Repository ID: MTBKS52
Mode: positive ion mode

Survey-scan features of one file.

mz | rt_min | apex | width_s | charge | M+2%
306.893 | 12.82 | 5.1e0 | 5 | - | -
112.157 | 12.82 | 2.0e0 | 5 | - | -
112.465 | 12.83 | 2.0e0 | 4 | - | -
130.974 | 12.84 | 1.2e1 | 4 | - | -
205.089 | 12.84 | 3.0e0 | 3 | - | -
128.952 | 12.84 | 1.7e1 | 8 | - | -
102.136 | 12.84 | 5.1e0 | 3 | - | -
241.895 | 12.85 | 2.4e1 | 6 | - | -
115.972 | 12.85 | 2.1e1 | 3 | 1 | -
258.897 | 12.85 | 9.4e0 | 3 | - | -
274.855 | 12.85 | 4.1e0 | 5 | - | -
557.447 | 12.85 | 3.0e0 | 3 | - | -
341.270 | 12.85 | 3.0e0 | 8 | - | -
113.016 | 12.86 | 2.2e1 | 14 | - | -
509.298 | 12.86 | 1.0e1 | 4 | - | -
101.013 | 12.87 | 9.1e0 | 7 | - | -
114.017 | 12.87 | 7.1e0 | 5 | - | -
380.339 | 12.87 | 6.1e0 | 3 | - | -
155.002 | 12.87 | 6.1e0 | 4 | - | -
100.962 | 12.88 | 6.1e0 | 5 | - | -
178.998 | 12.88 | 6.1e0 | 4 | - | -
565.198 | 12.88 | 5.9e0 | 7 | - | -
250.855 | 12.89 | 3.0e0 | 3 | - | -
112.519 | 12.90 | 3.0e1 | 17 | - | -
299.887 | 12.90 | 4.1e0 | 3 | - | -
126.979 | 12.90 | 4.1e0 | 4 | - | -
1252.254 | 12.90 | 2.0e0 | 5 | - | -
142.989 | 12.91 | 1.5e1 | 5 | - | -
101.073 | 12.91 | 1.4e1 | 18 | - | -
102.070 | 12.91 | 3.0e0 | 4 | - | -
115.965 | 12.92 | 2.2e1 | 5 | - | -
112.972 | 12.92 | 8.1e0 | 6 | - | -
100.957 | 12.92 | 7.1e0 | 9 | - | -
722.499 | 12.92 | 4.1e0 | 3 | - | -
131.537 | 12.92 | 2.0e0 | 4 | - | -
182.971 | 12.93 | 3.6e1 | 4 | - | -
138.967 | 12.93 | 9.1e0 | 3 | - | -
110.520 | 12.93 | 8.1e0 | 3 | - | -
145.934 | 12.95 | 8.4e0 | 5 | - | -
144.990 | 12.95 | 1.1e1 | 4 | - | -
159.973 | 12.95 | 4.1e0 | 7 | - | -
112.522 | 12.96 | 2.2e1 | 4 | - | -
547.347 | 12.96 | 3.0e0 | 7 | - | -
241.892 | 12.97 | 2.3e1 | 4 | - | -
452.395 | 12.97 | 4.1e0 | 3 | - | -
428.393 | 12.97 | 3.0e0 | 4 | - | -
266.903 | 12.97 | 3.0e0 | 6 | - | -
101.509 | 12.98 | 1.2e1 | 6 | - | -
108.963 | 12.98 | 5.2e0 | 2 | - | -
113.520 | 12.98 | 4.1e0 | 6 | - | -
113.967 | 12.99 | 3.2e1 | 19 | - | -
145.956 | 12.99 | 2.0e1 | 11 | - | -
424.353 | 12.99 | 7.1e0 | 4 | - | -
639.693 | 12.99 | 3.0e0 | 3 | - | -
510.512 | 12.99 | 3.0e0 | 6 | - | -
340.367 | 13.00 | 1.5e1 | 9 | - | -
169.985 | 13.00 | 7.1e0 | 3 | - | -
534.503 | 13.00 | 2.0e0 | 3 | - | -
468.401 | 13.01 | 8.6e0 | 6 | - | -
112.093 | 13.01 | 3.0e0 | 5 | - | -
149.029 | 13.01 | 1.0e1 | 5 | - | -
128.959 | 13.02 | 1.7e1 | 6 | - | -
101.970 | 13.02 | 3.0e0 | 3 | - | -
110.528 | 13.03 | 3.0e0 | 4 | - | -
102.509 | 13.03 | 3.0e0 | 5 | - | -
113.020 | 13.04 | 2.2e1 | 8 | - | -
101.512 | 13.04 | 8.8e0 | 3 | - | -
145.961 | 13.05 | 1.6e1 | 6 | - | -
263.899 | 13.05 | 4.1e0 | 5 | - | -
241.890 | 13.06 | 2.4e1 | 3 | - | -
429.332 | 13.06 | 7.1e0 | 4 | - | -
140.955 | 13.06 | 1.2e1 | 5 | - | -
117.960 | 13.07 | 1.5e1 | 8 | - | -
115.970 | 13.08 | 3.3e1 | 30 | - | -
113.015 | 13.08 | 2.3e1 | 8 | - | -
159.962 | 13.10 | 6.6e0 | 4 | - | -
110.976 | 13.12 | 7.7e0 | 5 | - | -
128.031 | 13.12 | 3.0e0 | 5 | - | -
473.354 | 13.13 | 3.4e0 | 4 | - | -
100.013 | 13.14 | 1.6e1 | 13 | - | -
138.981 | 13.14 | 1.3e1 | 11 | - | -
715.196 | 13.14 | 4.1e0 | 3 | - | -
502.443 | 13.14 | 3.0e0 | 4 | - | -
338.288 | 13.15 | 9.2e0 | 4 | - | -
161.969 | 13.15 | 4.1e0 | 6 | - | -
149.030 | 13.15 | 4.1e0 | 4 | - | -
531.393 | 13.16 | 8.1e0 | 6 | - | -
178.994 | 13.16 | 8.1e0 | 9 | - | -
101.011 | 13.16 | 8.1e0 | 4 | - | -
241.893 | 13.17 | 2.7e1 | 9 | - | -
417.250 | 13.17 | 1.2e1 | 8 | - | -
295.893 | 13.17 | 5.1e0 | 4 | - | -
221.051 | 13.17 | 3.0e0 | 4 | - | -
141.958 | 13.18 | 2.4e1 | 4 | - | -
140.956 | 13.18 | 9.1e0 | 3 | - | -
108.520 | 13.18 | 3.0e0 | 3 | - | -
158.964 | 13.19 | 3.4e1 | 4 | - | -
117.964 | 13.19 | 1.3e1 | 5 | - | -
124.958 | 13.19 | 7.1e0 | 3 | - | -
306.900 | 13.19 | 4.2e0 | 6 | - | -
717.613 | 13.19 | 2.0e0 | 5 | - | -
114.018 | 13.20 | 1.3e1 | 7 | - | -
101.074 | 13.20 | 1.2e1 | 13 | - | -
130.970 | 13.20 | 8.1e0 | 5 | - | -
102.507 | 13.20 | 4.1e0 | 6 | - | -
126.968 | 13.21 | 6.4e0 | 3 | - | -
223.992 | 13.22 | 2.1e1 | 4 | - | -
108.970 | 13.22 | 4.1e0 | 4 | - | -
256.921 | 13.23 | 1.5e1 | 7 | - | -
249.891 | 13.23 | 2.0e0 | 4 | - | -
101.508 | 13.23 | 1.0e1 | 9 | - | -
100.281 | 13.23 | 2.0e0 | 4 | - | -
113.018 | 13.24 | 3.2e1 | 13 | - | -
128.042 | 13.25 | 4.1e0 | 3 | - | -
446.726 | 13.25 | 2.0e0 | 4 | - | -
117.962 | 13.26 | 1.5e1 | 5 | - | -
137.971 | 13.26 | 1.3e1 | 5 | - | -
114.975 | 13.26 | 5.5e0 | 4 | - | -
337.284 | 13.27 | 2.6e1 | 4 | - | -
149.026 | 13.28 | 1.1e1 | 5 | - | -
182.196 | 13.28 | 6.1e0 | 4 | - | -
483.276 | 13.28 | 2.1e1 | 3 | - | -
435.256 | 13.28 | 9.1e0 | 4 | - | -
241.891 | 13.30 | 2.3e1 | 5 | - | -
160.982 | 13.30 | 4.1e0 | 5 | - | -
145.963 | 13.31 | 2.4e1 | 7 | - | -
154.969 | 13.31 | 1.9e1 | 6 | - | -
112.967 | 13.32 | 1.1e1 | 3 | - | -
505.266 | 13.33 | 2.3e1 | 5 | - | -
165.991 | 13.34 | 2.1e1 | 10 | - | -
243.892 | 13.34 | 3.7e1 | 14 | - | -
128.952 | 13.34 | 1.3e1 | 6 | - | -
245.888 | 13.35 | 1.2e1 | 6 | - | -
540.194 | 13.35 | 1.1e1 | 4 | - | -
101.512 | 13.35 | 9.8e0 | 5 | - | -
169.985 | 13.36 | 4.1e0 | 4 | - | -
158.003 | 13.38 | 6.1e0 | 5 | - | -
466.268 | 13.39 | 1.7e1 | 6 | - | -
117.962 | 13.39 | 1.4e1 | 6 | - | -
489.188 | 13.39 | 4.1e0 | 6 | - | -
539.205 | 13.39 | 3.8e1 | 10 | - | -
158.966 | 13.39 | 3.2e1 | 8 | - | -
101.012 | 13.39 | 1.2e1 | 14 | - | -
144.986 | 13.40 | 1.6e1 | 5 | - | -
188.981 | 13.41 | 4.1e0 | 4 | - | -
139.030 | 13.41 | 3.0e0 | 4 | - | -
113.020 | 13.42 | 2.6e1 | 4 | - | -
241.891 | 13.42 | 2.2e1 | 2 | - | -
100.014 | 13.42 | 1.4e1 | 5 | - | -
290.616 | 13.42 | 1.1e1 | 5 | 2 | -
271.106 | 13.42 | 1.1e1 | 4 | - | -
526.422 | 13.42 | 4.1e0 | 5 | - | -
138.974 | 13.43 | 1.1e1 | 6 | - | -
295.903 | 13.43 | 6.1e0 | 3 | - | -
126.959 | 13.43 | 5.2e0 | 5 | - | -
113.017 | 13.44 | 2.6e1 | 9 | - | -
448.278 | 13.44 | 1.3e1 | 3 | - | -
156.991 | 13.44 | 1.1e1 | 4 | - | -
101.073 | 13.45 | 1.8e1 | 4 | - | -
140.955 | 13.45 | 1.2e1 | 9 | - | -
536.202 | 13.45 | 1.1e1 | 6 | - | -
492.276 | 13.45 | 4.1e0 | 4 | - | -
142.994 | 13.45 | 1.7e1 | 7 | - | -
101.511 | 13.45 | 1.2e1 | 5 | - | -
185.988 | 13.45 | 5.5e0 | 3 | - | -
112.114 | 13.45 | 3.0e0 | 5 | - | -
165.991 | 13.46 | 1.9e1 | 4 | - | -
300.890 | 13.47 | 2.0e0 | 5 | - | -
539.193 | 13.48 | 3.0e1 | 7 | - | -
337.281 | 13.49 | 2.2e1 | 4 | - | -
113.967 | 13.49 | 2.1e1 | 7 | - | -
578.186 | 13.49 | 8.1e0 | 5 | - | -
138.974 | 13.50 | 1.5e1 | 3 | - | -
100.957 | 13.50 | 5.1e0 | 4 | - | -
640.188 | 13.50 | 4.1e0 | 3 | - | -
466.274 | 13.50 | 1.3e1 | 3 | - | -
537.185 | 13.51 | 1.6e1 | 4 | - | -
102.130 | 13.51 | 8.1e0 | 5 | - | -
102.035 | 13.51 | 6.1e0 | 6 | - | -
111.118 | 13.52 | 6.1e0 | 2 | - | -
111.751 | 13.52 | 5.1e0 | 4 | - | -
243.889 | 13.53 | 3.7e1 | 3 | - | -
100.016 | 13.53 | 1.7e1 | 5 | - | -
137.968 | 13.53 | 9.1e0 | 4 | - | -
241.891 | 13.54 | 2.0e1 | 4 | - | -
178.988 | 13.54 | 7.6e0 | 4 | - | -
186.977 | 13.55 | 3.5e1 | 5 | - | -
483.279 | 13.55 | 2.1e1 | 4 | - | -
505.255 | 13.56 | 2.2e1 | 4 | - | -
130.964 | 13.56 | 6.1e0 | 4 | - | -
187.991 | 13.56 | 5.1e0 | 6 | - | -
178.997 | 13.57 | 1.0e1 | 5 | - | -
101.013 | 13.57 | 9.1e0 | 3 | - | -
100.962 | 13.57 | 8.2e0 | 3 | - | -
540.211 | 13.57 | 8.1e0 | 6 | - | -
186.983 | 13.58 | 3.5e1 | 16 | - | -
158.967 | 13.58 | 2.9e1 | 9 | - | -
290.608 | 13.58 | 1.3e1 | 4 | - | -
112.956 | 13.58 | 4.1e0 | 4 | - | -
130.971 | 13.59 | 6.1e0 | 4 | - | -
